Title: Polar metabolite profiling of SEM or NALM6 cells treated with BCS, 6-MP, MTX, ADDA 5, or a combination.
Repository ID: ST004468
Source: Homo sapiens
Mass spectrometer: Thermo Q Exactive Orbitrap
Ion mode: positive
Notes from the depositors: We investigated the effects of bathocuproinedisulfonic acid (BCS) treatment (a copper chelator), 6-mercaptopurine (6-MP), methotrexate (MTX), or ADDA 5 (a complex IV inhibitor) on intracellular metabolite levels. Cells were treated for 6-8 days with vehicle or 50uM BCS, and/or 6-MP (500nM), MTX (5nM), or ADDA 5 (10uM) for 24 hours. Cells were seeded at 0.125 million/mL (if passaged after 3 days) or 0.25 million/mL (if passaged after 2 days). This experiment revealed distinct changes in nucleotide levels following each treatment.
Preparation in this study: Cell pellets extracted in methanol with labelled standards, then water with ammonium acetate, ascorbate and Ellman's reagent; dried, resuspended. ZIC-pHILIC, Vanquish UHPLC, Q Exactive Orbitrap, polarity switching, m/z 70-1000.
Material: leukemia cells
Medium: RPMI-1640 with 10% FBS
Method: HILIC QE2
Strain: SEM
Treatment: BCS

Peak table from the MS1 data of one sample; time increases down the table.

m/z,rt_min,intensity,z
168.124,0.47,1.4e5,-
254.124,0.47,1.4e5,-
103.050,0.49,1.9e5,-
186.087,0.49,1.7e5,-
118.061,0.49,1.6e5,-
124.101,0.49,1.6e5,-
214.130,0.52,1.3e5,-
124.051,0.57,1.1e6,-
154.990,0.57,6.2e5,-
80.049,0.57,2.2e5,-
215.114,0.57,1.9e5,-
94.065,0.57,1.8e5,-
113.964,0.57,1.7e5,-
124.106,0.57,1.6e5,-
173.140,0.57,1.4e5,-
213.134,0.57,1.4e5,-
123.100,0.57,1.4e5,-
194.140,0.59,9.1e5,-
204.124,0.59,8.4e5,-
233.151,0.59,6.4e5,-
206.140,0.59,5.8e5,-
217.119,0.59,5.7e5,-
179.129,0.59,4.7e5,-
189.113,0.59,4.5e5,-
247.130,0.59,3.7e5,-
218.140,0.59,3.4e5,-
238.129,0.59,3.2e5,-
216.124,0.59,3.0e5,-
245.150,0.59,2.7e5,-
205.119,0.59,2.7e5,-
154.117,0.59,2.6e5,-
203.104,0.59,2.6e5,-
208.155,0.59,2.4e5,-
125.107,0.59,2.3e5,-
145.097,0.59,2.0e5,-
221.114,0.59,1.9e5,-
288.156,0.59,1.8e5,-
181.145,0.59,1.8e5,-
140.101,0.59,1.8e5,-
220.156,0.59,1.6e5,-
256.130,0.59,1.5e5,-
157.072,0.59,1.3e5,-
253.104,0.62,6.8e5,-
85.079,0.62,2.9e5,-
104.090,0.62,1.7e5,-
247.088,0.62,1.4e5,-
116.071,0.62,1.4e5,-
284.294,0.62,1.3e5,-
664.455,0.64,1.7e5,-
196.017,0.64,1.7e5,-
139.123,0.64,1.5e5,-
186.124,0.64,1.4e5,-
144.175,0.67,2.2e5,-
172.133,0.67,1.4e5,-
338.341,0.69,3.9e5,-
461.358,0.69,3.1e5,-
444.379,0.69,3.0e5,-
290.268,0.69,2.1e5,-
227.114,0.69,1.6e5,-
138.091,0.69,1.5e5,-
227.183,0.69,1.4e5,-
280.136,0.74,1.2e6,1
296.131,0.74,8.2e5,1
237.196,0.74,5.7e5,-
721.505,0.74,4.9e5,-
380.167,0.74,3.8e5,-
421.334,0.74,2.9e5,-
85.073,0.74,2.7e5,-
239.149,0.74,2.5e5,-
192.138,0.74,2.0e5,-
680.477,0.74,2.0e5,-
160.072,0.74,1.7e5,-
119.081,0.77,1.5e6,-
114.055,0.77,1.9e5,-
124.093,0.79,1.3e6,-
126.093,0.82,4.9e5,-
119.081,0.84,1.6e6,-
99.079,0.84,1.4e6,-
100.087,0.84,1.4e6,-
115.087,0.84,1.3e6,-
130.097,0.84,1.3e6,-
117.066,0.84,1.2e6,-
158.092,0.84,1.1e6,-
74.060,0.84,1.1e6,-
99.092,0.84,1.0e6,-
86.084,0.84,7.9e5,-
75.055,0.84,7.6e5,-
144.077,0.84,6.9e5,-
114.102,0.84,6.9e5,-
84.044,0.84,6.5e5,-
102.066,0.84,6.5e5,-
144.113,0.84,6.2e5,-
89.071,0.84,5.7e5,-
99.068,0.84,5.0e5,-
150.086,0.84,4.3e5,-
171.124,0.84,4.0e5,-
90.055,0.84,3.9e5,-
113.107,0.84,3.4e5,-
86.073,0.84,2.8e5,-
160.108,0.84,2.7e5,-
212.114,0.84,2.5e5,-
201.098,0.84,1.6e5,-
170.129,0.84,1.6e5,-
225.098,0.84,1.5e5,-
199.083,0.84,1.5e5,-
135.055,0.84,1.4e5,-
201.135,0.84,1.4e5,-
126.074,0.84,1.4e5,-
182.112,0.84,1.3e5,-
162.066,0.84,1.3e5,-
280.136,0.87,1.0e6,-
73.076,0.87,4.4e5,-
377.165,0.87,3.2e5,-
118.061,0.87,1.5e5,-
212.150,0.87,1.5e5,-
101.060,0.87,1.4e5,-
89.060,0.87,1.3e5,-
198.099,0.87,1.3e5,-
172.133,0.89,2.0e5,-
99.079,0.99,1.4e6,-
98.047,0.99,8.6e5,-
101.067,0.99,1.5e5,-
179.027,0.99,1.4e5,-
72.068,1.02,8.8e5,-
100.112,1.02,5.8e5,-
125.093,1.04,4.2e5,-
236.150,1.07,1.7e5,-
86.079,1.10,1.3e6,-
135.079,1.10,2.5e5,-
76.039,1.15,1.2e6,-
86.084,1.15,7.1e5,-
89.071,1.15,4.8e5,-
73.076,1.15,4.0e5,-
306.263,1.15,1.5e5,-
124.082,1.17,1.7e6,-
126.093,1.17,4.6e5,-
113.107,1.17,2.9e5,-
176.106,1.17,2.5e5,-
124.101,1.20,2.4e5,-
124.071,1.20,2.0e5,-
99.079,1.22,1.7e6,-
158.154,1.22,6.5e5,-
120.066,1.22,5.8e5,-
164.143,1.22,1.7e5,-
98.047,1.25,8.2e5,-
98.074,1.25,4.7e5,-
99.068,1.27,6.1e5,-
94.052,1.27,1.4e5,-
124.050,1.30,8.8e5,-
180.113,1.32,1.7e5,-
115.087,1.35,1.5e6,-
100.087,1.35,1.5e6,-
109.076,1.35,8.9e5,-
96.068,1.35,6.4e5,-
144.113,1.35,5.9e5,-
141.113,1.35,3.5e5,-
86.073,1.35,2.2e5,-
250.129,1.35,2.1e5,-
135.080,1.35,2.1e5,-
141.102,1.35,1.8e5,-
167.101,1.35,1.7e5,-
166.061,1.35,1.6e5,-
170.129,1.35,1.4e5,-
274.140,1.35,1.3e5,-
107.060,1.37,1.6e6,-
114.102,1.37,5.5e5,-
171.124,1.37,3.8e5,-
124.124,1.37,3.4e5,-
105.045,1.37,2.7e5,-
226.130,1.37,2.3e5,-
245.114,1.37,2.0e5,-
235.166,1.37,1.9e5,-
221.151,1.37,1.6e5,-
260.161,1.37,1.4e5,-
258.146,1.37,1.3e5,-
209.103,1.42,2.9e5,-
98.076,1.42,2.0e5,-
254.124,1.42,1.8e5,-
225.134,1.42,1.8e5,-
211.082,1.42,1.8e5,-
207.087,1.42,1.6e5,-
198.087,1.42,1.6e5,-
127.061,1.42,1.5e5,-
135.055,1.42,1.4e5,-
149.071,1.42,1.4e5,-
98.097,1.42,1.4e5,-
125.107,1.42,1.4e5,-
212.150,1.42,1.3e5,-
128.045,1.42,1.3e5,-
82.052,1.45,1.3e6,-
96.056,1.45,6.6e5,-
126.093,1.45,4.9e5,-
124.072,1.45,2.3e5,-
182.190,1.45,2.2e5,-
109.063,1.45,1.7e5,-
352.320,1.45,1.5e5,-
119.090,1.45,1.4e5,-
172.141,1.45,1.3e5,-
162.066,1.45,1.3e5,-
119.086,1.47,5.8e5,-
210.135,1.50,4.9e5,-
103.050,1.50,3.2e5,-
135.079,1.50,2.2e5,-
101.107,1.50,1.8e5,-
140.101,1.50,1.8e5,-
184.072,1.50,1.7e5,-
151.050,1.50,1.7e5,-
215.104,1.50,1.6e5,-
221.114,1.50,1.6e5,-
198.099,1.50,1.6e5,-
146.071,1.50,1.5e5,-
221.103,1.50,1.5e5,-
173.103,1.50,1.3e5,-
194.092,1.50,1.3e5,-
99.068,1.52,5.7e5,-
98.075,1.52,4.0e5,-
249.145,1.52,3.1e5,-
232.119,1.52,1.8e5,-
240.109,1.52,1.8e5,-
70.065,1.52,1.6e5,-
277.140,1.52,1.4e5,-
130.097,1.55,9.2e5,-
84.044,1.55,7.3e5,-
196.156,1.55,2.3e5,-
154.080,1.55,2.1e5,-
95.024,1.55,2.0e5,-
98.060,1.55,2.0e5,-
247.166,1.55,1.8e5,-
193.128,1.55,1.6e5,-
209.140,1.55,1.6e5,-
112.063,1.55,1.6e5,-
201.098,1.55,1.6e5,-
228.145,1.55,1.5e5,-
215.114,1.55,1.4e5,-
159.076,1.55,1.3e5,-
154.990,1.57,3.8e5,-
199.082,1.57,1.6e5,-
212.114,1.62,3.1e5,-
126.087,1.62,1.9e5,-
158.129,1.62,1.5e5,-
228.232,1.62,1.5e5,-
263.161,1.62,1.5e5,-
420.318,1.62,1.4e5,-
116.071,1.62,1.3e5,-
123.100,1.62,1.3e5,-
196.108,1.62,1.3e5,-
208.155,1.65,2.0e5,-
272.161,1.65,1.7e5,-
100.076,1.65,1.5e5,-
252.145,1.65,1.3e5,-
102.091,1.65,1.3e5,-
444.379,1.67,2.3e5,-
153.066,1.67,1.4e5,-
421.334,1.67,1.3e5,-
99.079,1.70,1.5e6,-
887.562,1.70,1.0e6,-
178.123,1.70,9.0e5,-
840.572,1.70,8.3e5,1
836.540,1.70,7.6e5,1
838.556,1.70,7.3e5,-
812.542,1.70,6.7e5,1
116.082,1.70,6.3e5,-
577.518,1.70,5.1e5,-
460.203,1.70,4.2e5,-
213.098,1.70,4.1e5,-
377.166,1.70,2.6e5,-
605.550,1.70,2.4e5,-
285.094,1.70,2.4e5,-
249.109,1.70,1.9e5,-
132.077,1.70,1.7e5,-
159.088,1.70,1.4e5,-
135.080,1.72,2.1e5,-
159.067,1.75,1.6e5,-
227.114,1.77,2.3e5,-
178.097,1.77,1.8e5,-
87.055,1.80,1.6e6,-
627.533,1.80,1.5e6,1
117.066,1.80,1.2e6,-
158.092,1.80,1.1e6,-
902.574,1.80,8.6e5,1
86.084,1.80,8.4e5,-
102.074,1.80,6.4e5,-
762.526,1.80,4.7e5,-
821.622,1.80,4.1e5,-
839.559,1.80,4.0e5,-
90.055,1.80,3.9e5,-
882.600,1.80,3.3e5,-
190.050,1.80,2.8e5,-
187.119,1.80,2.0e5,-
87.399,1.82,1.4e6,-
750.539,1.82,1.4e6,1
384.771,1.82,1.3e6,2
772.618,1.82,1.3e6,-
796.582,1.82,1.3e6,1
718.537,1.82,1.2e6,1
704.522,1.82,1.2e6,-
794.567,1.82,1.2e6,1
720.587,1.82,1.2e6,1
84.620,1.82,1.2e6,-
89.842,1.82,1.1e6,-
774.634,1.82,1.1e6,1
754.535,1.82,1.1e6,-
716.557,1.82,1.1e6,-
81.394,1.82,9.7e5,-
663.452,1.82,9.7e5,1
538.520,1.82,9.2e5,-
902.392,1.82,8.9e5,-
86.951,1.82,8.4e5,-
822.635,1.82,8.1e5,-
813.681,1.82,8.0e5,1
84.285,1.82,7.5e5,-
674.286,1.82,7.3e5,-
84.507,1.82,7.3e5,-
780.587,1.82,7.2e5,-
804.552,1.82,7.1e5,-
654.330,1.82,7.1e5,-
87.623,1.82,6.9e5,-
720.551,1.82,6.6e5,-
918.371,1.82,6.6e5,1
700.570,1.82,6.5e5,-
798.596,1.82,6.1e5,-
800.613,1.82,5.8e5,-
740.521,1.82,5.4e5,-
680.477,1.82,5.3e5,-
90.177,1.82,5.3e5,-
824.650,1.82,5.2e5,-
818.603,1.82,5.2e5,-
822.598,1.82,5.1e5,-
87.398,1.82,4.8e5,-
778.572,1.82,4.6e5,-
742.536,1.82,4.6e5,-
520.509,1.82,4.5e5,-
256.850,1.82,4.4e5,-
824.613,1.82,4.3e5,-
81.505,1.82,4.0e5,-
87.063,1.82,4.0e5,-
84.619,1.82,3.8e5,-
89.841,1.82,3.7e5,-
84.396,1.82,3.5e5,-
81.393,1.82,3.1e5,-
884.612,1.82,3.0e5,-
764.521,1.82,2.5e5,-
124.096,1.87,2.8e5,-
124.022,1.87,1.6e5,-
295.190,1.92,3.4e5,-
239.127,1.94,1.4e6,-
209.117,1.94,5.8e5,-
460.328,1.94,5.1e5,-
352.160,1.94,4.9e5,-
99.068,1.94,4.7e5,-
446.992,1.94,3.2e5,-
478.338,1.94,3.2e5,-
193.122,1.94,2.6e5,-
862.623,1.97,1.3e6,1
118.065,1.97,1.2e6,-
701.556,1.97,1.1e6,1
163.075,1.97,1.1e6,-
243.183,1.97,1.0e6,2
369.351,1.97,7.3e5,-
237.112,1.97,7.1e5,-
859.601,1.97,7.0e5,-
692.557,1.97,6.4e5,-
221.117,1.97,5.9e5,-
406.999,1.97,5.7e5,-
327.007,1.97,5.6e5,-
776.580,1.97,5.3e5,-
705.525,1.97,4.5e5,-
78.174,1.97,4.4e5,-
329.005,1.97,4.4e5,-
675.541,1.97,4.3e5,-
255.122,1.97,3.8e5,-
782.600,1.97,3.8e5,-
275.112,1.97,3.6e5,-
387.192,1.97,3.4e5,-
421.317,1.97,3.3e5,-
680.519,1.97,3.2e5,-
293.174,1.97,3.1e5,-
485.358,1.97,2.8e5,-
237.185,1.97,2.7e5,-
453.368,1.97,2.7e5,-
755.538,1.97,2.6e5,-
838.556,1.97,2.6e5,-
267.195,1.97,2.6e5,-
501.114,1.97,2.5e5,-
716.521,1.97,2.4e5,-
466.175,1.97,2.1e5,-
98.984,1.97,1.8e5,-
73.076,1.99,1.3e6,-
102.066,1.99,1.3e6,-
130.097,1.99,1.1e6,-
124.051,1.99,1.0e6,-
170.092,1.99,9.4e5,-
127.086,1.99,8.6e5,-
131.081,1.99,8.3e5,-
193.108,1.99,8.3e5,-
114.102,1.99,7.1e5,-
185.103,1.99,7.0e5,-
156.113,1.99,5.8e5,-
143.082,1.99,5.5e5,-
172.108,1.99,5.1e5,-
